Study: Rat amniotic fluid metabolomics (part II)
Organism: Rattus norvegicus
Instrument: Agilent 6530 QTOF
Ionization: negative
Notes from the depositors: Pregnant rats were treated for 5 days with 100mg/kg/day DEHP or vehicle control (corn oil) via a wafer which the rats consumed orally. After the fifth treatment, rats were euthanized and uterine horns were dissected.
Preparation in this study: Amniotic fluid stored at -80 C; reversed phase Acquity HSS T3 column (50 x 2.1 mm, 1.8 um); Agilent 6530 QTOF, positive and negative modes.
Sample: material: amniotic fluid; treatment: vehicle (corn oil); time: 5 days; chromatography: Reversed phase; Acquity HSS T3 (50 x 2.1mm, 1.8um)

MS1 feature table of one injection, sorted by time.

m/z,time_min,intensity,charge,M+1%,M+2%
313.120,15.46,1.6e3,-,-,-
512.269,15.46,2.5e3,1,29,-
173.117,15.46,1.9e3,-,-,-
129.128,15.46,1.4e3,-,-,-
225.066,15.46,1.3e3,-,-,-
134.866,15.48,2.2e3,-,-,-
207.929,15.51,1.4e3,-,-,-
256.953,15.53,1.0e3,-,-,-
249.112,15.54,2.1e3,-,-,-
257.822,15.55,1.0e3,-,-,-
363.179,15.56,1.0e3,-,-,-
238.931,15.60,1.1e3,-,-,-
300.903,15.61,1.2e3,-,-,-
267.848,15.63,1.0e3,-,-,-
313.120,15.66,3.1e3,1,22,-
516.288,15.67,2.0e3,-,-,-
178.973,15.67,1.7e3,-,-,-
281.863,15.67,1.0e3,-,-,-
582.272,15.68,1.7e3,1,36,-
134.890,15.68,1.2e3,-,-,-
207.933,15.75,1.4e3,-,-,-
234.911,15.75,1.0e3,-,-,-
221.843,15.76,1.2e3,-,-,-
117.929,15.81,9.8e2,-,-,-
207.837,15.82,1.5e3,-,-,-
580.256,15.82,1.1e3,-,-,-
278.152,15.85,1.5e3,-,-,-
243.177,15.86,4.1e3,-,-,-
310.164,15.86,2.2e3,-,-,-
187.874,15.86,9.9e2,-,-,-
146.937,15.87,1.1e3,-,-,-
267.848,15.88,1.3e3,-,-,-
331.153,15.89,3.5e3,-,-,-
279.866,15.92,9.9e2,-,-,-
253.144,15.93,1.5e3,-,-,-
239.901,15.96,1.0e3,-,-,-
223.132,15.98,9.7e2,-,-,-
440.147,16.00,1.4e3,1,29,-
207.931,16.01,1.4e3,-,-,-
225.065,16.01,1.2e3,-,-,-
235.924,16.02,1.4e3,-,-,-
378.918,16.04,1.4e3,-,-,-
134.865,16.05,2.0e3,-,-,-
372.901,16.05,1.4e3,-,-,-
957.969,16.06,9.7e2,-,-,-
173.926,16.10,1.1e3,-,-,-
966.999,16.12,1.1e3,-,-,-
201.887,16.13,1.1e3,-,-,-
255.822,16.14,1.7e3,-,-,-
170.870,16.14,1.2e3,-,-,-
129.936,16.15,1.2e3,-,-,-
280.168,16.16,1.0e3,-,-,-
233.863,16.16,1.1e3,-,-,-
304.214,16.17,4.0e3,1,18,-
219.847,16.17,1.8e3,-,-,-
215.869,16.17,1.8e3,-,-,-
221.844,16.17,1.4e3,-,-,-
207.932,16.18,1.5e3,-,-,-
290.198,16.18,1.3e3,-,-,-
152.979,16.20,1.3e3,-,-,-
267.160,16.22,1.5e3,-,-,-
230.954,16.23,1.1e3,-,-,-
225.065,16.26,1.1e3,-,-,-
117.929,16.31,1.3e3,-,-,-
201.149,16.31,1.2e3,-,-,-
225.068,16.36,1.2e3,-,-,-
267.114,16.36,1.2e3,-,-,-
463.197,16.41,3.5e3,1,35,-
453.169,16.42,2.8e3,1,31,37
134.865,16.44,2.1e3,-,-,-
178.970,16.44,1.5e3,-,-,-
279.866,16.44,1.2e3,-,-,-
225.067,16.45,9.7e2,-,-,-
267.849,16.46,1.2e3,-,-,-
238.081,16.52,1.3e3,-,-,-
233.864,16.54,9.9e2,-,-,-
238.931,16.54,9.7e2,-,-,-
393.229,16.56,1.0e3,-,-,-
229.144,16.57,1.0e3,-,-,-
238.078,16.57,1.6e3,2,24,-
267.115,16.58,2.5e3,-,-,-
146.937,16.60,1.2e3,-,-,-
163.897,16.63,1.4e3,-,-,-
134.890,16.67,1.4e3,-,-,-
235.922,16.73,1.1e3,-,-,-
217.865,16.77,1.1e3,-,-,-
393.149,16.77,1.9e3,-,-,-
221.843,16.77,1.4e3,-,-,-
146.937,16.78,1.2e3,-,-,-
265.851,16.80,1.7e3,-,-,-
207.931,16.80,1.4e3,-,-,-
187.875,16.81,9.9e2,-,-,-
239.902,16.82,1.1e3,-,-,-
178.972,16.87,1.7e3,-,-,-
145.929,16.87,1.5e3,-,-,-
269.840,16.87,9.8e2,-,-,-
129.973,16.87,9.7e2,-,-,-
190.928,16.91,1.9e3,-,-,-
207.934,16.92,1.3e3,-,-,-
238.077,16.92,1.5e3,2,39,-
92.928,16.92,1.2e3,-,-,-
300.900,16.95,1.2e3,-,-,-
239.128,16.96,3.0e3,-,-,-
146.937,16.97,1.2e3,-,-,-
300.902,16.97,1.1e3,-,-,-
217.864,16.97,1.2e3,-,-,-
201.149,16.98,1.4e3,-,-,-
178.972,16.99,1.2e3,-,-,-
129.936,17.01,1.2e3,-,-,-
368.890,17.02,1.1e3,-,-,-
187.873,17.02,9.8e2,-,-,-
207.931,17.05,1.3e3,-,-,-
279.866,17.06,1.2e3,-,-,-
300.902,17.07,1.2e3,-,-,-
145.929,17.09,1.5e3,-,-,-
201.888,17.09,1.0e3,-,-,-
217.863,17.14,1.2e3,-,-,-
207.935,17.14,1.2e3,-,-,-
280.619,17.15,1.0e3,-,-,-
329.851,17.16,9.6e2,-,-,-
347.186,17.17,1.5e3,1,28,-
178.966,17.18,1.0e3,-,-,-
225.066,17.19,1.8e3,-,-,-
528.294,17.20,3.5e3,1,24,-
255.080,17.21,2.6e3,1,18,34
269.841,17.21,1.0e3,-,-,-
224.562,17.22,1.2e3,-,-,-
180.973,17.24,3.8e3,-,-,-
217.866,17.25,1.3e3,-,-,-
160.842,17.27,2.1e3,-,-,-
113.989,17.27,1.1e3,-,-,-
377.159,17.32,1.6e3,-,-,-
420.251,17.33,2.8e3,1,29,-
410.222,17.33,1.7e3,-,-,-
267.849,17.33,1.4e3,-,-,-
207.934,17.34,1.2e3,-,-,-
194.083,17.37,1.2e3,-,-,-
170.943,17.41,1.2e3,-,-,-
257.819,17.44,1.8e3,-,-,-
239.904,17.44,1.0e3,-,-,-
957.968,17.45,1.3e3,-,-,-
440.888,17.48,1.2e3,-,-,-
269.841,17.48,1.0e3,-,-,-
439.153,17.51,2.4e3,1,26,35
429.125,17.51,1.9e3,1,32,87
541.337,17.52,1.8e3,-,-,-
531.309,17.53,1.1e3,-,-,-
279.867,17.54,1.3e3,-,-,-
265.852,17.55,1.5e3,-,-,-
215.165,17.55,1.2e3,-,-,-
300.903,17.55,1.1e3,-,-,-
207.931,17.57,1.2e3,-,-,-
235.925,17.57,1.2e3,-,-,-
207.934,17.61,1.1e3,-,-,-
496.273,17.64,1.6e3,1,39,-
178.968,17.64,1.4e3,-,-,-
417.225,17.64,1.4e3,-,-,-
136.862,17.65,1.0e3,-,-,-
257.820,17.66,1.5e3,-,-,-
146.934,17.67,1.1e3,-,-,-
361.162,17.68,1.2e3,1,30,-
440.889,17.71,1.0e3,-,-,-
235.926,17.72,1.0e3,-,-,-
219.845,17.72,1.4e3,-,-,-
175.959,17.72,1.3e3,-,-,-
498.289,17.73,1.8e3,1,28,-
154.973,17.73,1.0e3,-,-,-
190.929,17.76,1.7e3,-,-,-
508.873,17.77,9.7e2,-,-,-
288.619,17.77,9.9e2,-,-,-
233.862,17.78,1.3e3,-,-,-
205.840,17.79,2.6e3,-,-,-
207.931,17.82,1.3e3,-,-,-
129.936,17.83,1.4e3,-,-,-
235.924,17.88,1.1e3,-,-,-
531.309,17.89,5.8e3,1,39,39
224.561,17.94,9.7e2,-,-,-
215.165,17.95,1.6e3,-,-,-
207.932,17.96,1.3e3,-,-,-
267.850,17.96,1.1e3,-,-,-
243.159,17.97,1.4e3,-,-,-
233.862,17.97,1.2e3,-,-,-
238.929,17.97,9.7e2,-,-,-
525.343,17.98,1.9e3,1,31,-
271.835,17.98,1.0e3,-,-,-
238.078,17.99,1.8e3,-,-,-
146.935,17.99,1.2e3,-,-,-
300.902,17.99,1.2e3,-,-,-
281.864,18.00,1.0e3,-,-,-
309.171,18.02,1.4e3,1,18,-
269.840,18.02,1.0e3,-,-,-
152.979,18.06,1.5e3,-,-,-
233.864,18.06,1.3e3,-,-,-
178.970,18.06,1.2e3,-,-,-
216.936,18.07,1.4e3,-,-,-
68.997,18.07,1.1e3,-,-,-
247.964,18.07,9.7e2,-,-,-
146.931,18.08,1.0e3,-,-,-
224.561,18.09,1.0e3,-,-,-
129.938,18.10,1.1e3,-,-,-
261.149,18.11,9.6e2,-,-,-
238.931,18.13,1.1e3,-,-,-
263.165,18.15,1.1e3,-,-,-
217.867,18.16,1.0e3,-,-,-
230.957,18.17,1.1e3,-,-,-
170.941,18.17,9.7e2,-,-,-
267.848,18.18,1.1e3,-,-,-
154.988,18.19,1.1e3,-,-,-
541.337,18.22,4.8e3,1,29,-
531.308,18.22,2.4e3,1,37,50
175.959,18.24,1.3e3,-,-,-
217.865,18.26,1.2e3,-,-,-
294.884,18.27,1.0e3,-,-,-
221.946,18.27,2.9e3,-,-,-
134.891,18.27,2.0e3,-,-,-
219.847,18.27,1.7e3,-,-,-
660.168,18.29,2.2e3,-,-,-
267.852,18.30,9.7e2,-,-,-
215.869,18.31,1.9e3,-,-,-
265.852,18.31,1.9e3,-,-,-
257.819,18.32,1.6e3,-,-,-
178.963,18.32,1.0e3,-,-,-
207.931,18.33,1.3e3,-,-,-
190.928,18.35,1.9e3,-,-,-
345.208,18.35,1.6e3,1,24,-
631.242,18.37,1.3e3,-,-,-
287.082,18.38,1.3e3,-,-,-
257.048,18.40,1.2e3,-,-,-
554.312,18.42,1.1e3,-,-,-
224.563,18.45,1.1e3,-,-,-
267.114,18.46,5.4e3,1,19,-
134.892,18.47,1.9e3,-,-,-
134.865,18.47,2.4e3,-,-,-
207.930,18.48,1.1e3,-,-,-
232.917,18.49,1.5e3,-,-,-
178.964,18.49,9.6e2,-,-,-
279.866,18.50,1.3e3,-,-,-
154.974,18.50,1.2e3,-,-,-
238.931,18.51,1.2e3,-,-,-
372.901,18.52,1.4e3,-,-,-
154.987,18.52,1.0e3,-,-,-
582.272,18.53,1.9e3,-,-,-
233.862,18.53,1.6e3,-,-,-
211.917,18.53,1.1e3,-,-,-
300.903,18.55,1.3e3,-,-,-
203.885,18.55,1.0e3,-,-,-
270.206,18.56,1.6e3,-,-,-
146.934,18.57,1.4e3,-,-,-
219.847,18.57,1.7e3,-,-,-
136.893,18.58,1.0e3,-,-,-
255.823,18.59,1.5e3,-,-,-
225.066,18.61,1.8e3,-,-,-
235.924,18.61,1.0e3,-,-,-
531.310,18.62,2.4e3,1,36,44
134.865,18.62,2.0e3,-,-,-
269.838,18.62,1.3e3,-,-,-
541.338,18.62,4.9e3,1,36,9
173.928,18.62,1.4e3,-,-,-
154.973,18.62,1.1e3,-,-,-
134.892,18.63,1.9e3,-,-,-
257.819,18.64,1.4e3,-,-,-
187.874,18.64,1.0e3,-,-,-
283.112,18.66,2.0e3,1,24,-
581.239,18.68,1.3e3,-,-,-
136.893,18.69,1.2e3,-,-,-
224.564,18.69,1.1e3,-,-,-
221.843,18.70,1.3e3,-,-,-
217.865,18.72,1.2e3,-,-,-
129.973,18.72,9.7e2,-,-,-
281.863,18.76,1.3e3,-,-,-
508.875,18.77,9.9e2,-,-,-
291.159,18.78,1.3e3,-,-,-
300.902,18.78,1.2e3,-,-,-
349.166,18.81,4.1e3,1,24,-
255.822,18.81,1.3e3,-,-,-
134.892,18.84,2.1e3,-,-,-
134.865,18.84,2.1e3,-,-,-
265.854,18.85,1.3e3,-,-,-
154.993,18.85,1.0e3,-,-,-
257.822,18.86,1.2e3,-,-,-
207.933,18.86,1.1e3,-,-,-
377.199,18.87,1.2e3,-,-,-
129.975,18.88,1.1e3,-,-,-
627.283,18.93,2.7e3,1,53,-
599.295,18.93,1.1e3,1,38,53
609.323,18.94,2.3e3,1,32,-
534.307,18.94,1.6e3,-,-,-
329.175,18.95,1.3e3,-,-,-
464.302,18.97,3.2e3,1,35,-
238.930,18.98,1.1e3,-,-,-
316.947,18.99,1.1e3,-,-,-
128.952,19.00,1.0e3,-,-,-
556.328,19.02,1.9e3,1,35,-
288.619,19.03,1.2e3,-,-,-
221.844,19.05,1.3e3,-,-,-
235.858,19.05,1.1e3,-,-,-
132.939,19.05,1.0e3,-,-,-
525.342,19.07,1.0e3,1,35,-
255.822,19.08,1.4e3,-,-,-
134.864,19.11,1.9e3,-,-,-
136.893,19.11,1.1e3,-,-,-
146.932,19.12,1.4e3,-,-,-
446.905,19.17,9.6e2,-,-,-
134.884,19.19,2.2e3,-,-,-
257.177,19.21,1.1e3,-,-,-
217.868,19.21,1.1e3,-,-,-
128.951,19.22,9.8e2,-,-,-
146.933,19.23,1.3e3,-,-,-
134.893,19.23,1.9e3,-,-,-
178.964,19.24,1.0e3,-,-,-
192.928,19.26,1.1e3,-,-,-
230.955,19.28,9.8e2,-,-,-
224.062,19.28,3.5e3,-,-,-
300.902,19.30,1.4e3,-,-,-
136.890,19.30,1.0e3,-,-,-
129.973,19.36,1.0e3,-,-,-
523.327,19.37,1.2e3,-,-,-
238.078,19.38,2.2e3,2,25,-
178.964,19.38,9.6e2,-,-,-
134.864,19.41,1.9e3,-,-,-
221.844,19.42,1.2e3,-,-,-
267.850,19.42,1.1e3,-,-,-
217.866,19.42,1.0e3,-,-,-
279.867,19.43,1.7e3,-,-,-
624.313,19.43,1.4e3,1,48,-
170.870,19.43,1.2e3,-,-,-
546.297,19.43,2.0e3,-,-,-
257.819,19.43,1.6e3,-,-,-
372.899,19.43,1.6e3,-,-,-
265.852,19.45,1.7e3,-,-,-
238.930,19.45,1.1e3,-,-,-
207.933,19.47,1.3e3,-,-,-
132.940,19.48,1.2e3,-,-,-
281.864,19.50,1.1e3,-,-,-
269.840,19.52,1.4e3,-,-,-
243.195,19.53,1.4e3,-,-,-
995.658,19.54,2.1e3,1,60,50
542.328,19.54,1.0e3,-,-,-
146.935,19.55,1.2e3,-,-,-
255.822,19.56,1.5e3,-,-,-
152.979,19.57,1.1e3,-,-,-
175.958,19.58,1.4e3,-,-,-
360.220,19.58,1.0e3,-,-,-
280.622,19.59,2.1e3,-,-,-
146.931,19.61,1.3e3,-,-,-
225.066,19.62,1.6e3,-,-,-
581.242,19.63,1.0e3,-,-,-
523.327,19.64,3.3e3,1,32,-
361.203,19.64,2.4e3,-,-,-
146.933,19.64,1.2e3,-,-,-
513.298,19.65,1.9e3,1,28,-
217.865,19.65,1.2e3,-,-,-
267.850,19.68,1.0e3,-,-,-
229.180,19.68,1.3e3,-,-,-
279.615,19.68,1.1e3,-,-,-
224.564,19.69,1.1e3,-,-,-
281.124,19.72,1.0e3,-,-,-
498.928,19.74,1.8e3,-,-,-
508.873,19.74,1.0e3,-,-,-
235.924,19.74,1.0e3,-,-,-
201.889,19.75,1.4e3,-,-,-
146.933,19.76,1.2e3,-,-,-
399.254,19.76,1.2e3,-,-,-
363.180,19.78,9.9e2,-,-,-
294.885,19.79,1.1e3,-,-,-
207.929,19.80,1.2e3,-,-,-
433.259,19.83,2.1e3,1,26,-
407.139,19.83,1.1e3,-,-,-
345.168,19.84,2.0e3,1,24,-
128.952,19.86,1.2e3,-,-,-
134.887,19.87,3.0e3,-,-,-
136.893,19.87,1.4e3,-,-,-
378.918,19.88,1.9e3,-,-,-
542.333,19.88,1.8e3,1,48,-
301.097,19.88,1.5e3,-,-,-
300.067,19.88,1.4e3,-,-,-
642.176,19.88,1.0e3,1,45,52
271.064,19.88,9.7e2,-,-,-
569.366,19.88,9.6e2,-,-,-
604.203,19.88,2.9e3,1,39,61
651.483,19.88,1.7e3,1,41,-
516.516,19.88,1.2e3,-,-,-
591.320,19.88,9.7e2,1,43,-
614.233,19.89,1.3e3,1,45,42
640.180,19.89,1.2e3,-,-,-
611.288,19.90,2.4e3,1,57,-
624.260,19.90,1.8e3,1,51,-
132.940,19.91,1.4e3,-,-,-
134.892,19.93,3.0e3,-,-,-
288.620,19.94,1.2e3,-,-,-
281.862,19.94,9.8e2,-,-,-
435.274,19.96,1.0e3,1,43,-
235.859,19.98,1.0e3,-,-,-
368.889,19.98,1.1e3,-,-,-
221.844,19.98,1.0e3,-,-,-
225.066,20.00,1.6e3,-,-,-
207.930,20.00,9.7e2,-,-,-
152.979,20.03,9.9e2,-,-,-
443.170,20.08,1.4e3,-,-,-
215.871,20.08,1.7e3,-,-,-
